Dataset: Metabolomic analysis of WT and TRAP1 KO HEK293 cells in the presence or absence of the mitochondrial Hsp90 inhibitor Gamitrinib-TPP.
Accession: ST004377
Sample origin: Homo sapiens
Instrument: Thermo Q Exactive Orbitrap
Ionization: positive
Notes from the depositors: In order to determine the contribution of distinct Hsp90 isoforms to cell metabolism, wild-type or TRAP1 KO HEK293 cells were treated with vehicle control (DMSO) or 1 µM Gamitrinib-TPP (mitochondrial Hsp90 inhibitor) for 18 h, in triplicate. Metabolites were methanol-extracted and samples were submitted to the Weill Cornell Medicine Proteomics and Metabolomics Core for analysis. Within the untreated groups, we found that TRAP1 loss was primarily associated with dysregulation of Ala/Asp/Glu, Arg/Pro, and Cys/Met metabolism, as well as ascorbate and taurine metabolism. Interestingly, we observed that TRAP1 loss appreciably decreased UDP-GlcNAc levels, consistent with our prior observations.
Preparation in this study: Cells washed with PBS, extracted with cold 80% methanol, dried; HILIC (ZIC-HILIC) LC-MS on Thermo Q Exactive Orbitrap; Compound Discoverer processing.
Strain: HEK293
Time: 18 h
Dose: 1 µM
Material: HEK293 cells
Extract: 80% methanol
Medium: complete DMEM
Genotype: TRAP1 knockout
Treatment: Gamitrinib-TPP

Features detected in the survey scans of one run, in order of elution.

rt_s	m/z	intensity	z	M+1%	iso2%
707	188.176	6.6e4	-	-	-
707	383.041	5.2e4	-	-	-
707	407.165	3.6e4	-	-	-
707	154.061	3.0e4	-	-	-
708	144.065	1.4e5	-	-	-
708	347.167	4.0e4	-	-	-
708	98.060	3.9e4	-	-	-
708	140.002	3.9e4	-	-	-
708	166.107	3.7e4	-	-	-
708	142.086	3.3e4	-	-	-
708	150.113	2.9e4	-	-	-
708	188.008	2.6e4	-	-	-
708	487.058	2.4e4	-	-	-
708	261.155	2.3e4	-	-	-
708	269.074	2.2e4	-	-	-
708	164.128	2.0e4	-	-	-
709	347.043	1.1e5	-	-	-
709	242.063	5.5e4	-	-	-
709	158.096	5.1e4	-	-	-
709	325.061	5.0e4	-	-	-
709	421.112	3.5e4	-	-	-
709	134.049	3.1e4	-	-	-
709	129.127	1.7e4	-	-	-
711	361.074	1.0e5	-	-	-
711	768.122	9.9e4	1	23	-
711	175.071	4.8e4	-	-	-
711	214.006	4.6e4	-	-	-
711	299.085	4.5e4	-	-	-
711	489.114	3.1e4	-	-	-
711	277.103	2.5e4	-	-	-
711	339.093	2.2e4	-	-	-
711	159.076	2.1e4	-	-	-
711	239.149	2.1e4	-	-	-
711	135.042	2.1e4	-	-	-
712	157.061	7.7e4	-	-	-
712	369.025	4.2e4	-	-	-
712	207.088	3.9e4	-	-	-
712	84.056	2.0e4	-	-	-
712	325.049	1.9e4	-	-	-
712	439.052	1.8e4	-	-	-
712	87.055	1.7e4	-	-	-
712	139.075	1.5e4	-	-	-
712	185.092	1.5e4	-	-	-
713	88.039	2.1e5	-	-	-
713	326.095	8.5e4	-	-	-
713	193.982	7.7e4	-	-	-
713	116.034	7.0e4	-	-	-
713	304.114	4.7e4	-	-	-
713	156.027	3.9e4	-	-	-
713	311.983	2.9e4	-	-	-
713	385.003	2.5e4	-	-	-
713	234.941	2.5e4	-	-	-
713	149.081	1.9e4	-	-	-
713	115.075	1.4e4	-	-	-
714	333.028	8.5e4	-	-	-
714	74.024	5.0e4	-	-	-
714	355.010	4.0e4	-	-	-
714	212.022	3.3e4	-	-	-
714	275.171	2.7e4	-	-	-
714	790.103	2.4e4	-	-	-
714	197.990	2.0e4	-	-	-
714	484.028	1.7e4	-	-	-
716	199.044	1.9e5	-	-	-
716	233.077	1.3e5	-	-	-
716	271.032	4.8e4	-	-	-
716	395.119	4.4e4	-	-	-
716	111.067	2.5e4	-	-	-
716	156.083	1.9e4	-	-	-
716	297.967	1.9e4	-	-	-
716	328.125	1.8e4	-	-	-
717	309.165	2.5e5	-	-	-
717	127.073	8.6e4	-	-	-
717	199.991	7.5e4	-	-	-
717	406.985	3.7e4	-	-	-
717	394.104	3.3e4	-	-	-
717	215.018	2.4e4	-	-	-
717	159.168	2.2e4	-	-	-
717	266.173	2.2e4	-	-	-
717	212.062	2.0e4	-	-	-
717	286.073	1.5e4	-	-	-
718	249.108	9.9e4	-	-	-
718	329.008	7.4e4	-	-	-
718	493.129	5.1e4	-	-	-
718	331.147	4.9e4	-	-	-
718	291.155	2.9e4	-	-	-
718	79.990	2.7e4	-	-	-
718	250.009	2.2e4	-	-	-
718	403.014	2.1e4	-	-	-
718	391.101	2.0e4	-	-	-
718	336.077	2.0e4	-	-	-
718	209.069	2.0e4	-	-	-
718	328.012	1.9e4	-	-	-
718	173.092	1.7e4	-	-	-
718	193.144	1.6e4	-	-	-
719	234.035	1.4e5	-	-	-
719	219.097	1.2e5	-	-	-
719	275.052	1.2e5	-	-	-
719	156.964	5.8e4	-	-	-
719	297.034	4.2e4	-	-	-
719	271.090	3.2e4	-	-	-
